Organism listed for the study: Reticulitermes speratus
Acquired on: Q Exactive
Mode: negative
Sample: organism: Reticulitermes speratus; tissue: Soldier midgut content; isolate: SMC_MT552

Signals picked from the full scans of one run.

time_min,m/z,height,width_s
10.89,337.9521,1.6e4,17
10.92,316.9477,2.1e4,25
10.92,348.9137,2.0e4,116
10.92,413.2122,1.9e4,136
10.94,666.0606,3.2e4,10
10.94,523.7737,1.7e4,39
10.94,290.0100,1.5e4,22
10.97,321.8890,2.1e4,21
10.97,256.9368,1.6e4,38
10.97,455.7866,1.6e4,12
10.97,336.8798,1.5e4,53
10.97,634.7603,1.3e4,13
11.00,444.9100,2.0e4,27
11.00,521.8101,2.0e4,15
11.00,295.9156,1.7e4,38
11.00,495.8426,1.4e4,17
11.00,348.8696,1.3e4,36
11.02,257.9592,3.1e4,31
11.02,459.3324,2.8e4,189
11.02,540.8221,2.7e4,26
11.02,523.8498,1.6e4,18
11.02,476.8473,1.6e4,31
11.02,371.1472,1.4e4,13
11.02,396.9088,1.4e4,11
11.05,446.9054,2.0e4,23
11.05,410.8121,1.6e4,43
11.05,243.8796,1.6e4,15
11.05,473.8391,1.4e4,31
11.05,573.7885,1.4e4,13
11.11,414.9116,1.6e4,23
11.11,353.8553,1.6e4,15
11.11,520.7757,1.6e4,15
11.11,488.8788,1.5e4,43
11.11,356.9222,1.4e4,26
11.13,537.2913,2.6e4,14
11.13,465.8190,1.8e4,13
11.13,405.8640,1.5e4,8
11.13,363.9037,1.4e4,19
11.13,306.9455,1.4e4,38
11.13,366.8863,1.4e4,18
11.13,226.9659,1.3e4,44
11.13,589.7611,1.3e4,12
11.16,382.8850,2.1e4,31
11.16,326.8520,2.0e4,98
11.16,327.9555,1.6e4,46
11.16,268.8740,1.5e4,14
11.16,277.0119,1.4e4,17
11.16,429.8763,1.4e4,17
11.19,237.9300,1.3e4,46
11.22,544.2648,1.9e4,9
11.22,358.8195,1.3e4,15
11.22,416.8792,1.3e4,12
11.25,511.7926,2.0e4,22
11.28,421.8417,2.6e4,74
11.28,703.2620,1.8e4,44
11.28,342.8968,1.6e4,69
11.30,430.8861,1.6e4,32
11.30,606.0735,1.3e4,15
11.34,451.2908,1.9e4,19
11.34,242.1760,1.7e4,5
11.34,357.0612,1.6e4,17
11.34,380.8653,1.5e4,30
11.34,442.8333,1.5e4,15
11.34,226.9610,1.5e4,32
11.34,257.9131,1.4e4,31
11.37,700.9084,2.7e4,26
11.37,506.2488,2.4e4,9
11.37,334.8642,1.4e4,59
11.37,341.8803,1.3e4,8
11.39,253.9187,2.0e4,14
11.39,536.8044,1.9e4,21
11.39,437.8476,1.8e4,13
11.39,354.9570,1.6e4,33
11.39,378.8449,1.5e4,31
11.39,566.7716,1.5e4,28
11.39,276.9952,1.5e4,87
11.39,351.9043,1.5e4,11
11.39,486.7868,1.4e4,15
11.42,283.9102,3.2e4,29
11.44,592.8361,2.0e4,14
11.44,408.8938,1.9e4,40
11.44,396.9093,1.8e4,51
11.44,280.9674,1.5e4,88
11.46,358.9208,2.7e4,66
11.46,426.9080,1.9e4,60
11.46,313.9682,1.6e4,71
11.46,434.8708,1.6e4,18
11.46,451.8425,1.5e4,21
11.46,508.8735,1.4e4,26
11.46,241.9461,1.3e4,14
11.48,348.9842,2.2e4,139
11.48,384.8604,1.6e4,39
11.48,488.8787,1.5e4,21
11.51,254.9394,1.9e4,123
11.51,573.7885,1.6e4,16
11.54,434.8936,1.5e4,25
11.57,564.3301,3.5e4,11
11.57,475.8091,1.9e4,32
11.57,325.8621,1.9e4,24
11.57,383.8799,1.6e4,41
